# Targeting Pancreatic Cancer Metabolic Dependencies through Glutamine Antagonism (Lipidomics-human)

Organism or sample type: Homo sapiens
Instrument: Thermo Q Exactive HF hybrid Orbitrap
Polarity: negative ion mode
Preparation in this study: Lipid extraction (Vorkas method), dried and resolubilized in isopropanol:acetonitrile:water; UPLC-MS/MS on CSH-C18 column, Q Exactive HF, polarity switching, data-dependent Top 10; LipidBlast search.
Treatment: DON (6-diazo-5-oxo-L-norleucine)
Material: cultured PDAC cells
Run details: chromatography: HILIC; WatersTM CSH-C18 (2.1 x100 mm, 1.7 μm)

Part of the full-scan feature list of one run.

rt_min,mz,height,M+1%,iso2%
19.97,318.857,1.2e5,-,-
19.99,121.520,1.9e4,-,-
20.01,90.986,7.9e4,-,-
20.01,125.899,2.6e4,-,-
20.01,206.951,2.1e4,-,-
20.04,154.947,2.7e4,-,-
20.06,180.957,1.9e4,-,-
20.08,90.955,8.0e4,-,-
20.13,121.473,2.1e4,-,-
20.20,154.946,3.3e4,-,-
20.20,195.905,2.7e4,-,-
20.20,150.937,2.1e4,-,-
20.20,121.473,2.1e4,-,-
20.25,94.963,9.7e4,-,-
20.25,90.986,8.2e4,-,-
20.25,94.996,4.9e4,-,-
20.25,91.037,2.2e4,-,-
20.27,96.976,5.4e4,-,-
20.29,91.005,2.1e4,-,-
20.34,137.953,1.9e4,-,-
20.38,131.081,6.0e4,-,-
20.38,121.515,2.2e4,-,-
20.41,114.937,1.0e5,-,-
20.41,154.946,3.6e4,-,-
20.41,99.924,2.1e4,-,-
20.41,112.984,2.1e4,-,-
20.43,138.092,7.5e4,-,-
20.48,150.937,1.9e4,-,-
20.50,119.942,2.6e4,-,-
20.52,90.986,7.9e4,-,-
20.52,91.037,2.0e4,-,-
20.54,125.899,2.8e4,-,-
20.54,121.515,1.9e4,-,-
20.57,112.985,2.0e4,-,-
20.59,90.986,5.9e4,-,-
20.59,157.122,1.9e4,-,-
20.61,195.905,2.7e4,-,-
20.64,154.946,2.9e4,-,-
20.64,249.883,2.7e4,-,-
20.64,117.928,2.4e4,-,-
20.66,121.472,2.0e4,-,-
20.71,90.986,8.2e4,-,-
20.73,121.470,2.1e4,-,-
20.75,90.954,6.2e4,-,-
20.80,121.513,2.1e4,-,-
20.82,90.986,6.2e4,-,-
20.84,94.996,4.6e4,-,-
20.84,121.470,2.1e4,-,-
20.87,91.037,1.9e4,-,-
20.89,90.986,8.1e4,-,-
20.91,125.899,2.8e4,-,-
20.91,112.984,2.1e4,-,-
20.91,119.942,1.9e4,-,-
20.94,130.086,5.2e4,-,-
20.96,291.869,1.9e4,-,-
20.98,241.894,2.7e4,-,-
21.00,121.516,2.0e4,-,-
21.03,107.933,6.9e4,-,-
21.05,114.937,9.8e4,-,-
21.05,121.471,2.0e4,-,-
21.07,91.005,2.2e4,-,-
21.10,90.954,6.9e4,-,-
21.14,114.937,1.1e5,-,-
21.14,191.019,2.3e4,-,-
21.14,180.957,1.9e4,-,-
21.17,130.086,4.7e4,-,-
21.19,96.976,5.6e4,-,-
21.19,112.051,2.2e4,-,-
21.24,90.954,8.1e4,-,-
21.24,137.952,2.4e4,-,-
21.24,154.947,2.3e4,-,-
21.26,121.470,2.1e4,-,-
21.31,90.986,8.3e4,-,-
21.33,114.937,1.1e5,-,-
21.35,188.954,4.2e4,-,-
21.35,211.917,1.9e4,26,-
21.40,121.513,2.0e4,-,-
21.42,117.927,2.2e4,-,-
21.44,256.890,9.5e4,-,-
21.47,94.996,4.9e4,-,-
21.47,91.036,2.2e4,-,-
21.47,121.469,2.1e4,-,-
21.51,90.986,8.1e4,-,-
21.54,140.965,2.1e4,-,-
21.56,121.515,1.9e4,-,-
21.58,191.019,2.2e4,-,-
21.61,121.470,2.1e4,-,-
21.68,154.947,2.3e4,-,-
21.70,114.936,1.0e5,-,-
21.70,90.955,8.1e4,-,-
21.70,91.005,2.3e4,-,-
21.74,121.513,2.0e4,-,-
21.77,196.935,1.9e4,-,-
21.79,90.986,8.0e4,-,-
21.79,125.899,2.9e4,-,-
21.79,91.037,2.2e4,-,-
21.79,188.905,2.1e4,-,-
21.79,121.470,2.0e4,-,-
21.81,94.996,4.7e4,-,-
21.84,90.954,8.5e4,-,-
